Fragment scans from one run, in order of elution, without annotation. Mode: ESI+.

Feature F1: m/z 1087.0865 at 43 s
Peak m/z | relative abundance
--- | ---
166.0842 | 18
167.0924 | 7
316.1375 | 4
922.0100 | 100
923.0170 | 19
924.0143 | 6

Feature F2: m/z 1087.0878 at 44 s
Peak m/z | relative abundance
--- | ---
166.0856 | 30
167.0904 | 6
305.1501 | 4
671.4879 | 5
922.0068 | 100
923.0128 | 26
943.9749 | 4

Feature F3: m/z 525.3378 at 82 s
Peak m/z | relative abundance
--- | ---
91.0380 | 18
112.0516 | 18
127.0910 | 16
132.0966 | 18
133.0717 | 18
155.0826 | 22
169.0951 | 16
187.1086 | 32
195.1106 | 25
227.1151 | 20
242.7709 | 16
244.1669 | 42
260.0638 | 16
286.1713 | 17
287.1407 | 17
295.1169 | 18
302.0926 | 17
304.1578 | 19
341.2164 | 100
342.2164 | 19
387.6751 | 16
525.3307 | 18

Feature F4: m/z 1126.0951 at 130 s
Peak m/z | relative abundance
--- | ---
144.0777 | 12
188.0703 | 83
202.9263 | 12
203.0527 | 32
204.0578 | 10
204.8623 | 10
205.0976 | 100
205.1441 | 10
206.0977 | 40
282.0968 | 10
327.1719 | 11
344.1678 | 11
358.2163 | 11
399.1650 | 9
407.2523 | 11
407.9707 | 9
549.3060 | 10
632.2139 | 10
922.0035 | 24
923.0066 | 12
943.9792 | 19
972.6400 | 11

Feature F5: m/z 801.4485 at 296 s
Peak m/z | relative abundance
--- | ---
117.0535 | 20
190.1225 | 22
192.1784 | 22
241.0179 | 20
243.1490 | 24
245.1463 | 20
272.1505 | 20
360.1906 | 100
361.2703 | 19
397.2211 | 18
420.7330 | 21
470.1942 | 19
509.2606 | 26
517.2999 | 19
537.2470 | 21
538.2935 | 18
553.1912 | 20
565.3011 | 19
582.2480 | 28
614.3917 | 19
618.7108 | 19
733.4344 | 20

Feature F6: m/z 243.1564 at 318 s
Peak m/z | relative abundance
--- | ---
89.0405 | 8
104.9684 | 8
120.0432 | 13
130.0630 | 27
143.0819 | 8
145.0528 | 9
154.0812 | 8
155.0773 | 9
158.0586 | 17
159.0673 | 100
160.0693 | 28
162.0028 | 11
166.0842 | 9
167.0785 | 8
168.0800 | 11
172.0742 | 39
183.0688 | 13
184.0765 | 95
185.0805 | 36
186.0891 | 11
198.0896 | 34
203.9868 | 9

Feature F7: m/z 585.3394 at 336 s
Peak m/z | relative abundance
--- | ---
115.0450 | 13
123.1162 | 17
149.0084 | 19
166.1176 | 14
177.1086 | 13
200.0454 | 15
202.1080 | 18
203.1049 | 13
216.1218 | 100
217.1278 | 21
256.0118 | 12
272.0479 | 12
291.9749 | 15
324.2216 | 14
325.2172 | 13
345.1060 | 12
371.2185 | 16
372.2340 | 27
394.6660 | 12
398.1054 | 14
460.0850 | 12
585.3310 | 22

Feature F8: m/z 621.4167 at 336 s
Peak m/z | relative abundance
--- | ---
177.1086 | 15
184.1509 | 16
201.0786 | 15
231.0590 | 20
236.1360 | 15
243.9372 | 15
245.1309 | 17
262.0266 | 16
272.0446 | 19
364.0038 | 17
367.0634 | 16
370.3423 | 18
380.0107 | 18
394.8872 | 16
398.1808 | 16
401.1575 | 20
455.4659 | 16
507.1950 | 15
512.9688 | 15
532.1541 | 16
540.0075 | 18
621.4166 | 100

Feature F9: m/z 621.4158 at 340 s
Peak m/z | relative abundance
--- | ---
123.1156 | 13
129.1047 | 14
136.0580 | 14
157.0143 | 15
159.0911 | 15
161.0831 | 14
184.0753 | 13
236.9847 | 13
316.1200 | 15
327.1719 | 15
405.3329 | 16
451.9977 | 15
454.7957 | 15
455.3851 | 16
459.1856 | 13
464.2345 | 13
471.2381 | 13
494.9621 | 13
527.9799 | 13
560.3353 | 15
604.2979 | 20
621.4156 | 100

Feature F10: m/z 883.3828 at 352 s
Peak m/z | relative abundance
--- | ---
134.0712 | 10
209.0748 | 10
270.9144 | 10
284.8681 | 10
397.1538 | 14
453.1871 | 100
454.1893 | 41
455.1984 | 10
456.8795 | 10
478.7897 | 10
479.9736 | 10
519.1643 | 11
521.0140 | 12
562.9309 | 9
592.4472 | 13
613.0423 | 10
613.2540 | 11
624.8177 | 9
692.9318 | 11
695.9125 | 9
757.5110 | 10
794.9713 | 12

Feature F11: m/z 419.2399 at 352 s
Peak m/z | relative abundance
--- | ---
127.8767 | 14
130.9340 | 11
131.0020 | 12
164.0079 | 13
186.9862 | 12
198.9756 | 14
202.1145 | 13
227.1114 | 12
242.0345 | 17
271.2058 | 14
273.9364 | 12
275.1189 | 15
281.0195 | 15
287.1207 | 14
287.9972 | 13
289.0017 | 14
298.0079 | 16
305.0289 | 13
337.1825 | 13
343.1735 | 12
416.7467 | 13
419.2391 | 100

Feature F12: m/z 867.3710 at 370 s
Peak m/z | relative abundance
--- | ---
453.1670 | 100
454.1685 | 23
455.1685 | 14
456.1693 | 6

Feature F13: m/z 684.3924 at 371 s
Peak m/z | relative abundance
--- | ---
75.0653 | 8
135.0051 | 8
144.9835 | 8
147.1120 | 8
222.0470 | 9
252.9927 | 9
258.2049 | 7
270.1833 | 100
271.1908 | 21
272.2006 | 9
403.1827 | 7
415.0360 | 8
437.1906 | 43
438.1966 | 12
438.2682 | 7
441.5271 | 8
450.2077 | 8
473.1002 | 6
479.9131 | 7
487.3363 | 8
537.2475 | 8
570.0380 | 6

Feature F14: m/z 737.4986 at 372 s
Peak m/z | relative abundance
--- | ---
153.1402 | 15
213.1157 | 12
247.8557 | 15
317.0541 | 12
323.3073 | 40
324.3124 | 12
342.9786 | 19
374.7511 | 13
434.9023 | 17
436.7906 | 12
437.1931 | 53
438.1900 | 22
473.1998 | 17
516.9840 | 15
531.9389 | 14
539.1616 | 14
555.7805 | 13
573.2274 | 13
643.1277 | 13
650.8794 | 12
720.3258 | 12
737.5021 | 100

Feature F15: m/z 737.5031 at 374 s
Peak m/z | relative abundance
--- | ---
117.0881 | 12
118.0991 | 19
119.0993 | 18
175.0380 | 12
206.9763 | 13
323.2986 | 33
324.1303 | 17
372.0547 | 12
377.1990 | 12
389.1882 | 12
398.9074 | 11
437.1932 | 65
438.2087 | 17
449.4028 | 12
495.0335 | 15
506.9462 | 14
529.7407 | 12
530.1296 | 14
573.3752 | 13
659.3412 | 12
695.9662 | 11
737.5016 | 100

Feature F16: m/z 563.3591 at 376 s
Peak m/z | relative abundance
--- | ---
133.0673 | 7
162.0232 | 7
163.0014 | 8
173.0056 | 8
178.7899 | 7
183.1219 | 7
212.0057 | 7
258.0357 | 8
270.1920 | 7
291.8629 | 7
292.1661 | 100
293.1697 | 20
294.1830 | 93
295.1867 | 34
310.1769 | 8
312.1830 | 7
327.2046 | 7
371.9394 | 7
405.9618 | 7
441.0512 | 8
487.2355 | 8
547.2790 | 7

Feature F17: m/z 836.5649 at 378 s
Peak m/z | relative abundance
--- | ---
266.9148 | 4
292.1678 | 26
293.1687 | 11
294.1827 | 100
295.1852 | 31
312.1909 | 9
563.3494 | 6
565.3667 | 10

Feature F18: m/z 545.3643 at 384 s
Peak m/z | relative abundance
--- | ---
137.0941 | 11
162.0534 | 10
166.9769 | 12
219.1092 | 10
229.9692 | 11
247.1861 | 10
272.1967 | 12
279.0067 | 13
306.0573 | 10
309.2897 | 11
316.7246 | 12
342.9119 | 10
343.1439 | 12
367.0326 | 12
395.1516 | 11
395.4876 | 12
401.8383 | 12
434.8686 | 10
435.7976 | 11
438.7783 | 13
475.1948 | 14
545.3652 | 100

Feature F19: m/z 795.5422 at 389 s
Peak m/z | relative abundance
--- | ---
79.9990 | 16
173.0341 | 11
177.0582 | 10
193.1469 | 11
208.0385 | 14
211.1409 | 10
233.1711 | 11
249.0963 | 11
363.1621 | 10
371.0808 | 11
393.9790 | 10
470.0865 | 11
489.1765 | 13
503.0708 | 11
579.2682 | 13
608.0421 | 11
609.9651 | 18
611.4880 | 14
628.2911 | 12
630.2160 | 13
692.9948 | 12
795.5405 | 100

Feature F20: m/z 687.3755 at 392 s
Peak m/z | relative abundance
--- | ---
317.1427 | 10
318.1443 | 5
335.1563 | 28
336.1603 | 6
353.1629 | 16
355.1716 | 7
409.1899 | 100
410.1891 | 24
411.1880 | 11
539.2629 | 5
540.2807 | 5
595.3340 | 6

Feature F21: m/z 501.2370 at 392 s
Peak m/z | relative abundance
--- | ---
102.0561 | 8
111.0418 | 7
118.9517 | 8
139.0775 | 7
149.0327 | 9
161.1311 | 10
267.1681 | 9
274.1241 | 10
298.1178 | 8
317.1389 | 28
318.1549 | 9
318.9577 | 9
335.1519 | 100
335.2507 | 8
336.1603 | 14
338.1981 | 8
353.1694 | 37
354.1695 | 18
371.1576 | 8
409.1898 | 82
457.2496 | 8
458.2789 | 7

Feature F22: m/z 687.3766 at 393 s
Peak m/z | relative abundance
--- | ---
317.1434 | 11
317.1856 | 4
335.1519 | 27
336.1569 | 9
353.1633 | 25
354.1700 | 7
409.1886 | 100
410.1940 | 32
411.1935 | 4
595.3263 | 5

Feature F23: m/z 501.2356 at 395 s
Peak m/z | relative abundance
--- | ---
81.0765 | 18
117.0814 | 13
130.0665 | 12
151.0170 | 12
223.1294 | 10
260.0287 | 10
267.0217 | 12
317.1384 | 35
318.1434 | 22
323.1606 | 20
329.1453 | 10
335.1494 | 93
335.2032 | 11
336.1570 | 22
337.0673 | 11
353.1613 | 100
354.1633 | 11
354.2466 | 12
409.1899 | 62
410.1866 | 11
411.2056 | 12
463.2413 | 11

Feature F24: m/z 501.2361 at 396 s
Peak m/z | relative abundance
--- | ---
83.0738 | 13
133.1061 | 14
164.9288 | 14
165.8972 | 11
209.0806 | 11
214.1615 | 12
228.0830 | 15
254.2082 | 11
273.7916 | 12
283.1027 | 11
294.0061 | 11
303.0737 | 11
317.1428 | 41
335.1516 | 80
336.1557 | 24
353.1630 | 100
353.7192 | 13
354.1669 | 17
357.0921 | 11
409.1872 | 58
410.1902 | 13
419.1850 | 12

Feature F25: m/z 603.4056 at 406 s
Peak m/z | relative abundance
--- | ---
140.0710 | 12
157.0991 | 12
175.1195 | 11
183.0816 | 11
219.0123 | 13
266.9992 | 11
279.1366 | 17
290.0318 | 14
303.1329 | 15
310.1367 | 13
310.3573 | 14
323.1180 | 13
327.3338 | 16
332.9398 | 14
337.1535 | 17
352.1659 | 11
371.1596 | 14
453.1103 | 15
475.1926 | 16
526.4922 | 13
533.2188 | 12
603.4048 | 100

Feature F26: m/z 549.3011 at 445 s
Peak m/z | relative abundance
--- | ---
104.9932 | 17
117.0729 | 5
119.0059 | 6
124.0150 | 6
140.0757 | 7
173.1179 | 7
187.0515 | 6
215.0992 | 6
243.1151 | 6
271.1469 | 6
315.9081 | 7
331.1936 | 8
372.1693 | 5
377.2720 | 7
378.0833 | 6
379.1707 | 100
380.1781 | 20
381.1711 | 9
435.3499 | 6
481.2727 | 6
547.3299 | 8
549.2985 | 12

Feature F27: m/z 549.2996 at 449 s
Peak m/z | relative abundance
--- | ---
104.9919 | 9
114.0681 | 7
137.0569 | 6
147.0902 | 7
151.0757 | 7
159.0384 | 7
200.1128 | 6
215.0999 | 11
226.0939 | 6
228.1341 | 7
233.1127 | 10
275.1254 | 8
333.2007 | 6
339.4055 | 6
340.1914 | 6
379.1699 | 100
380.1714 | 25
385.1782 | 6
431.0467 | 6
471.3374 | 7
492.2953 | 6
549.3000 | 12

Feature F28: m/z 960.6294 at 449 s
Peak m/z | relative abundance
--- | ---
455.2964 | 100
456.2999 | 33
457.3042 | 10
527.3181 | 37
528.3216 | 18

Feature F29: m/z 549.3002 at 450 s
Peak m/z | relative abundance
--- | ---
104.9923 | 17
148.0321 | 11
149.0217 | 26
169.0927 | 10
178.1684 | 8
191.0036 | 9
200.0989 | 8
204.0608 | 9
213.7517 | 9
215.0992 | 19
233.1113 | 13
276.2148 | 8
300.0947 | 11
315.1968 | 9
325.1545 | 8
326.9816 | 12
379.1687 | 100
380.1722 | 13
431.3401 | 9
496.0289 | 8
546.2703 | 8
549.2988 | 10

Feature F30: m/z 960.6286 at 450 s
Peak m/z | relative abundance
--- | ---
111.9339 | 7
327.9565 | 7
344.1909 | 7
360.2852 | 8
361.2858 | 7
371.2688 | 6
398.6650 | 6
422.6930 | 6
455.2978 | 100
456.2963 | 23
457.2138 | 7
457.2988 | 9
459.0879 | 6
527.1857 | 7
527.3149 | 31
528.3239 | 20
549.2872 | 14
665.2036 | 6
747.5975 | 7
758.2615 | 7
799.2545 | 6
864.0583 | 7

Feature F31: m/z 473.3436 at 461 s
Peak m/z | relative abundance
--- | ---
117.9522 | 9
131.0023 | 7
139.0776 | 6
142.9537 | 6
162.0510 | 6
173.1912 | 6
185.0748 | 6
198.9981 | 7
226.1508 | 9
285.0228 | 6
285.7145 | 7
302.1375 | 7
337.1608 | 8
360.1380 | 9
360.2550 | 7
393.2181 | 7
413.2621 | 7
416.2722 | 7
448.3117 | 6
457.3327 | 7
458.2620 | 9
473.3433 | 100

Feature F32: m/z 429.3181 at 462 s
Peak m/z | relative abundance
--- | ---
112.0538 | 4
119.0862 | 4
133.1086 | 4
135.0444 | 5
156.0270 | 6
157.0841 | 5
210.0448 | 5
234.0603 | 4
272.2087 | 4
284.9322 | 5
301.8916 | 5
302.1744 | 7
302.9702 | 4
312.1705 | 5
315.1879 | 6
324.3260 | 14
325.3266 | 6
336.1796 | 5
355.2092 | 6
358.8828 | 7
427.3282 | 5
429.3188 | 100

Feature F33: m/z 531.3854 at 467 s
Peak m/z | relative abundance
--- | ---
129.0641 | 12
137.1362 | 11
150.1268 | 11
154.1331 | 11
161.1261 | 18
197.1180 | 12
217.1041 | 11
218.0219 | 11
229.1608 | 13
234.1438 | 11
280.1604 | 11
293.1616 | 11
300.9872 | 10
302.9113 | 13
332.9542 | 11
347.1253 | 11
403.8815 | 13
407.0318 | 12
463.0105 | 11
478.2552 | 14
528.3409 | 11
531.3855 | 100

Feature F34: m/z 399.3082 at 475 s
Peak m/z | relative abundance
--- | ---
86.0959 | 13
132.0977 | 13
133.0742 | 13
151.8710 | 13
159.8871 | 15
165.0638 | 13
170.0661 | 12
181.1555 | 10
184.9775 | 10
203.0229 | 11
211.0690 | 13
218.8418 | 12
233.1094 | 12
265.0959 | 13
269.1475 | 10
307.1473 | 9
309.1259 | 12
312.2936 | 11
343.1923 | 13
397.2019 | 13
397.2494 | 11
399.3049 | 100

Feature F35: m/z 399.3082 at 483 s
Peak m/z | relative abundance
--- | ---
80.9495 | 16
128.0318 | 14
139.0752 | 9
151.1515 | 10
175.9833 | 15
191.0228 | 11
202.1032 | 12
205.0843 | 11
283.2600 | 10
285.1098 | 11
288.1086 | 10
292.1277 | 11
298.2997 | 13
303.1605 | 9
337.2154 | 9
352.3710 | 10
360.9192 | 13
366.4023 | 13
397.2366 | 8
397.2719 | 8
397.3680 | 8
399.3089 | 100

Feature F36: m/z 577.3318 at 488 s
Peak m/z | relative abundance
--- | ---
96.0832 | 10
104.9958 | 10
123.0847 | 11
193.1138 | 12
215.0993 | 9
222.1387 | 12
233.1099 | 26
243.1362 | 12
279.1895 | 9
286.0336 | 10
294.1766 | 9
316.0140 | 11
379.1689 | 100
380.1713 | 31
382.2265 | 9
407.2014 | 67
408.2018 | 13
444.9797 | 9
466.2412 | 10
505.3518 | 9
532.0071 | 9
577.3361 | 20

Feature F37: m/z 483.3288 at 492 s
Peak m/z | relative abundance
--- | ---
116.9073 | 10
139.0728 | 12
149.0642 | 12
151.0757 | 9
193.0862 | 12
211.1294 | 20
212.1445 | 10
221.0764 | 11
225.0431 | 21
251.1179 | 10
255.2363 | 10
267.1543 | 15
295.1859 | 24
299.0685 | 10
301.0699 | 12
332.1819 | 10
338.2236 | 11
378.9380 | 10
393.2810 | 10
419.2052 | 10
427.2153 | 11
483.3263 | 100

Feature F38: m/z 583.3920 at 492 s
Peak m/z | relative abundance
--- | ---
89.0593 | 21
117.0911 | 20
123.1332 | 18
195.1357 | 21
206.1361 | 21
227.1234 | 19
273.1788 | 30
298.2412 | 22
299.1586 | 20
331.2099 | 33
343.1993 | 18
343.3356 | 18
371.2264 | 20
379.1988 | 31
385.2875 | 18
389.2502 | 18
392.7371 | 18
452.2979 | 20
503.3162 | 33
505.3743 | 18
561.3680 | 26
583.3884 | 100

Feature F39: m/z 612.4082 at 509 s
Peak m/z | relative abundance
--- | ---
97.0698 | 13
117.0873 | 15
157.1030 | 23
162.9962 | 15
186.1239 | 15
215.1449 | 11
233.1760 | 12
242.8527 | 13
244.1604 | 13
257.1135 | 13
281.2127 | 13
304.8206 | 14
309.1535 | 12
331.2550 | 11
333.2335 | 11
371.2326 | 15
401.9860 | 15
465.3575 | 12
508.3461 | 11
563.3583 | 13
563.3859 | 12
612.4057 | 100

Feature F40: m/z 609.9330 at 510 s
Peak m/z | relative abundance
--- | ---
108.0847 | 75
132.0999 | 70
157.1060 | 82
157.1227 | 71
175.1322 | 52
184.8881 | 94
186.1215 | 75
215.1401 | 56
233.1756 | 70
242.8485 | 53
313.1967 | 100
331.2034 | 57
331.7311 | 65
355.3085 | 68
389.3171 | 53
445.2860 | 67
447.2887 | 57
466.3486 | 65
505.3438 | 80
508.5298 | 56
602.9207 | 56
607.2256 | 59

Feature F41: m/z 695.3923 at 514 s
Peak m/z | relative abundance
--- | ---
95.0842 | 12
172.2166 | 10
240.2316 | 12
264.0221 | 12
269.1243 | 11
304.1510 | 12
305.1538 | 14
316.1164 | 10
339.1490 | 14
390.1882 | 12
437.2015 | 14
520.2656 | 12
551.5009 | 10
552.5088 | 19
577.3511 | 10
586.3228 | 11
598.4380 | 10
599.5181 | 11
623.2634 | 13
635.3817 | 11
637.4378 | 10
695.3954 | 100

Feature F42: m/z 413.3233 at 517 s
Peak m/z | relative abundance
--- | ---
81.0712 | 5
97.0248 | 6
100.0419 | 5
102.0550 | 8
103.0547 | 6
109.1002 | 5
140.0287 | 6
145.0458 | 5
153.0507 | 9
172.0542 | 10
173.0657 | 6
191.1630 | 4
215.1812 | 4
217.0779 | 4
222.9070 | 5
324.3234 | 4
327.0814 | 5
339.2996 | 5
354.0824 | 5
355.2804 | 4
369.2186 | 7
413.3216 | 100

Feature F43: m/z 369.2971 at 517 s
Peak m/z | relative abundance
--- | ---
104.1331 | 4
109.1022 | 10
131.0592 | 11
163.0649 | 5
172.1125 | 12
178.8829 | 9
183.1890 | 12
189.7940 | 6
230.7963 | 12
233.1306 | 6
235.7819 | 10
244.1360 | 9
261.1265 | 10
310.3048 | 9
324.3281 | 43
324.3807 | 6
325.3199 | 8
325.7140 | 12
326.2560 | 4
367.2692 | 6
369.2965 | 100

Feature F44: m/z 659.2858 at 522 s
Peak m/z | relative abundance
--- | ---
79.0506 | 19
117.0946 | 18
159.0460 | 16
169.0979 | 17
177.0663 | 16
203.0737 | 23
224.1076 | 16
291.0721 | 16
302.2163 | 16
308.1897 | 17
323.1950 | 35
343.3247 | 18
363.1472 | 21
372.0735 | 16
389.2193 | 16
415.1749 | 16
418.2741 | 17
420.3176 | 18
517.3998 | 18
542.3696 | 16
604.3618 | 21
659.2812 | 100

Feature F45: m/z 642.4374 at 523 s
Peak m/z | relative abundance
--- | ---
82.1019 | 24
117.0937 | 33
132.1014 | 24
175.1434 | 30
177.1087 | 28
186.1223 | 100
197.1153 | 25
215.1436 | 29
234.1851 | 24
242.1677 | 28
263.0124 | 22
264.1808 | 27
302.2096 | 22
389.2537 | 33
394.0900 | 25
503.3257 | 23
564.3970 | 24
583.2407 | 27
584.2584 | 31
634.2205 | 36
636.0091 | 23
638.3152 | 27

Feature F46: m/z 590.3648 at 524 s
Peak m/z | relative abundance
--- | ---
101.0165 | 13
104.0479 | 13
186.9238 | 14
188.1216 | 15
188.1457 | 15
207.1295 | 24
208.1414 | 12
216.1358 | 31
234.1443 | 26
262.1464 | 34
278.1344 | 22
280.1527 | 49
391.2130 | 23
418.2211 | 23
419.2331 | 14
433.5269 | 12
478.2408 | 14
529.3546 | 13
530.3396 | 59
531.3516 | 19
587.5417 | 14
590.3646 | 100

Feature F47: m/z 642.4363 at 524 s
Peak m/z | relative abundance
--- | ---
117.0912 | 34
132.0990 | 27
158.1248 | 30
175.1405 | 33
207.1450 | 25
215.1462 | 41
242.2841 | 36
244.1671 | 29
313.1925 | 29
331.2066 | 44
357.2014 | 26
389.2569 | 25
415.2589 | 26
418.3027 | 27
444.7159 | 27
510.3608 | 30
582.2501 | 31
607.4299 | 25
627.3154 | 30
639.2315 | 25
640.4275 | 29
642.4365 | 100

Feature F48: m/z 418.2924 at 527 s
Peak m/z | relative abundance
--- | ---
81.0730 | 16
103.0547 | 10
107.0460 | 9
107.0871 | 14
109.0675 | 22
118.0666 | 10
120.0797 | 9
133.0260 | 9
149.0667 | 11
155.0700 | 23
163.1131 | 18
164.9232 | 14
177.1298 | 10
181.1153 | 10
184.8828 | 9
185.8951 | 15
296.0278 | 9
306.1694 | 20
307.0183 | 13
313.2005 | 10
416.7637 | 11
418.2936 | 100

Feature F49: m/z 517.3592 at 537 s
Peak m/z | relative abundance
--- | ---
107.0490 | 15
119.0536 | 15
149.0933 | 15
189.0549 | 16
198.8073 | 15
205.1194 | 32
219.1756 | 33
247.1011 | 32
266.1370 | 23
271.1501 | 15
275.1716 | 55
303.1659 | 20
304.1526 | 23
344.1846 | 15
353.1747 | 24
379.2244 | 15
404.2051 | 37
405.2339 | 24
406.2336 | 15
457.3107 | 15
515.3673 | 35
517.3593 | 100

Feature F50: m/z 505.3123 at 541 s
Peak m/z | relative abundance
--- | ---
50.9524 | 15
175.1510 | 14
181.1206 | 14
186.1038 | 14
205.1755 | 14
206.1217 | 15
209.1187 | 38
211.1324 | 14
217.1159 | 15
219.1042 | 18
227.1384 | 18
237.1116 | 76
262.1779 | 14
328.1113 | 15
335.2216 | 15
354.1608 | 14
392.2062 | 25
393.1874 | 26
403.2027 | 16
427.3198 | 15
440.3082 | 16
505.3134 | 100

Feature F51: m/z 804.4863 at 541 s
Peak m/z | relative abundance
--- | ---
233.7866 | 9
283.2634 | 8
301.2218 | 8
362.8025 | 9
378.2921 | 9
379.3174 | 8
383.2769 | 9
421.3412 | 8
460.3367 | 9
461.3498 | 10
517.2667 | 9
547.4091 | 8
548.3630 | 8
666.0446 | 10
704.6035 | 10
742.4263 | 10
744.4617 | 8
745.4661 | 13
800.5107 | 9
801.4737 | 11
802.4775 | 11
804.4848 | 100

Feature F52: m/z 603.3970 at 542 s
Peak m/z | relative abundance
--- | ---
223.1442 | 13
246.1415 | 8
251.1354 | 11
269.1525 | 9
270.1625 | 9
279.1982 | 12
301.2149 | 8
325.2086 | 25
337.0439 | 8
361.2094 | 10
387.2557 | 14
389.2004 | 11
407.2126 | 10
409.2647 | 12
431.2492 | 12
432.2570 | 8
491.2665 | 31
521.3903 | 12
543.3764 | 16
544.3713 | 20
601.3562 | 9
603.3972 | 100

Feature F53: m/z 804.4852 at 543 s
Peak m/z | relative abundance
--- | ---
122.0328 | 9
155.0996 | 9
208.1418 | 9
227.1354 | 9
244.1608 | 9
250.1895 | 9
284.7945 | 10
310.1684 | 9
319.1778 | 11
362.2990 | 9
377.3492 | 10
417.2923 | 9
445.3032 | 10
460.1959 | 9
474.3679 | 9
503.3253 | 12
632.3335 | 13
647.9611 | 11
718.0438 | 10
741.5057 | 10
802.4764 | 10
804.4903 | 100

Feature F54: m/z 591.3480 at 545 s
Peak m/z | relative abundance
--- | ---
181.0911 | 20
189.1272 | 22
190.1226 | 15
201.1276 | 12
217.1209 | 15
235.1309 | 39
236.1375 | 27
263.1285 | 20
264.1308 | 14
281.1382 | 56
286.1435 | 18
304.1511 | 13
310.3104 | 23
322.1632 | 13
337.1934 | 17
355.2052 | 17
356.2100 | 19
419.2125 | 14
531.3289 | 23
532.3433 | 23
589.4853 | 16
591.3467 | 100

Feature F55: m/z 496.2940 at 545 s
Peak m/z | relative abundance
--- | ---
107.0891 | 9
126.0890 | 10
140.0780 | 12
151.1221 | 8
159.0936 | 12
191.1079 | 8
200.8700 | 9
234.1180 | 8
315.0853 | 10
327.2295 | 9
339.2177 | 11
357.1674 | 9
382.9810 | 8
384.1139 | 8
386.2597 | 9
393.2258 | 11
440.3122 | 8
459.8248 | 10
461.3138 | 9
467.3408 | 9
493.2255 | 10
496.2944 | 100

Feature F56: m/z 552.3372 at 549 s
Peak m/z | relative abundance
--- | ---
117.0212 | 18
137.0988 | 17
153.0515 | 16
181.2248 | 16
192.0647 | 26
223.0938 | 16
243.1366 | 37
260.1602 | 16
262.1552 | 17
276.1595 | 45
304.1574 | 19
322.1676 | 100
323.1638 | 21
350.3661 | 18
365.2183 | 17
437.2058 | 16
490.3515 | 31
494.2570 | 28
549.3268 | 20
550.3642 | 23
550.6262 | 65
552.3399 | 67

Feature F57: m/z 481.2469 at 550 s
Peak m/z | relative abundance
--- | ---
110.0657 | 7
137.1338 | 7
140.0709 | 8
143.0629 | 8
148.9234 | 8
159.0786 | 8
171.0779 | 7
181.0830 | 8
184.8903 | 7
222.1091 | 9
275.0800 | 14
275.1650 | 10
286.1816 | 7
345.2278 | 7
366.1915 | 7
366.2638 | 8
425.1769 | 19
426.1878 | 8
442.3460 | 7
461.9074 | 7
463.7122 | 7
481.2466 | 100

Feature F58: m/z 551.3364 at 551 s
Peak m/z | relative abundance
--- | ---
110.0636 | 10
176.1120 | 11
185.8896 | 10
203.1331 | 11
235.1302 | 16
243.1364 | 13
258.1441 | 11
276.1572 | 26
304.1562 | 12
322.1641 | 37
337.1970 | 13
362.1930 | 12
378.2284 | 15
379.2282 | 18
421.3002 | 10
434.2827 | 10
486.8622 | 12
490.3363 | 13
537.4362 | 10
548.3968 | 11
549.3503 | 13
551.3333 | 100

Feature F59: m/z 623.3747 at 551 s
Peak m/z | relative abundance
--- | ---
176.0833 | 18
193.0822 | 15
219.0710 | 23
221.0874 | 16
222.0876 | 16
237.0791 | 20
239.0962 | 25
262.1424 | 15
305.1365 | 16
306.1339 | 18
313.1563 | 18
338.1651 | 14
405.9655 | 15
413.9713 | 15
421.2536 | 43
451.2222 | 18
461.9715 | 15
477.3078 | 16
511.2602 | 22
521.3900 | 19
621.3625 | 26
623.3742 | 100

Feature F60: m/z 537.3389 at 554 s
Peak m/z | relative abundance
--- | ---
149.0611 | 19
167.0693 | 12
175.0361 | 16
191.1079 | 19
193.0491 | 15
195.0630 | 13
201.0918 | 13
211.0591 | 14
213.0709 | 17
236.1259 | 21
254.1329 | 12
278.1409 | 13
282.2763 | 15
296.1561 | 13
354.1980 | 14
384.2853 | 16
421.2458 | 12
425.2096 | 15
426.2177 | 17
476.3239 | 20
535.3225 | 35
537.3391 | 100

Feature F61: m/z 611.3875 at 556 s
Peak m/z | relative abundance
--- | ---
87.0488 | 12
200.1186 | 13
224.1225 | 15
246.1560 | 16
253.1446 | 16
256.1583 | 14
262.1683 | 16
267.0837 | 13
279.1366 | 13
287.2489 | 15
290.1469 | 12
308.1478 | 12
309.1325 | 12
324.1301 | 13
342.7761 | 13
366.1500 | 15
391.2889 | 12
534.3303 | 12
554.4028 | 15
609.3546 | 14
609.4042 | 30
611.3836 | 100

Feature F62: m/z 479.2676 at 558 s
Peak m/z | relative abundance
--- | ---
76.0017 | 10
93.0713 | 9
107.9652 | 8
116.0577 | 11
148.9308 | 7
153.0885 | 7
171.0890 | 10
182.1869 | 7
183.0681 | 7
188.1543 | 7
194.0792 | 8
197.0734 | 8
235.1473 | 8
279.1897 | 9
290.1841 | 8
366.2374 | 6
410.2991 | 10
429.2905 | 7
476.3964 | 7
477.3123 | 20
477.3610 | 7
479.2683 | 100

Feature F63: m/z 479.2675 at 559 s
Peak m/z | relative abundance
--- | ---
97.9335 | 6
133.1017 | 8
137.0757 | 10
159.0761 | 8
162.9100 | 7
169.0823 | 10
179.1808 | 7
192.0711 | 7
197.0734 | 7
235.9161 | 8
237.0656 | 7
240.9101 | 6
290.9669 | 7
301.1425 | 10
309.1921 | 9
375.1436 | 7
441.3726 | 7
461.2414 | 7
476.2228 | 6
476.3053 | 8
477.2854 | 12
479.2669 | 100

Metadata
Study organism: Homo sapiens
Instrument: maXis
Study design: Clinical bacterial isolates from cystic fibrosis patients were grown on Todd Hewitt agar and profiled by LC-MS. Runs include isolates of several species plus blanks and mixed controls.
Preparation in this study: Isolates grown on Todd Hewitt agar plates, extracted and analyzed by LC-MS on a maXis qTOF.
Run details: material: clinical isolate from cystic fibrosis patient; medium: Todd Hewitt agar
Dataset: CF Strains Todd Hewitt Agar
MassIVE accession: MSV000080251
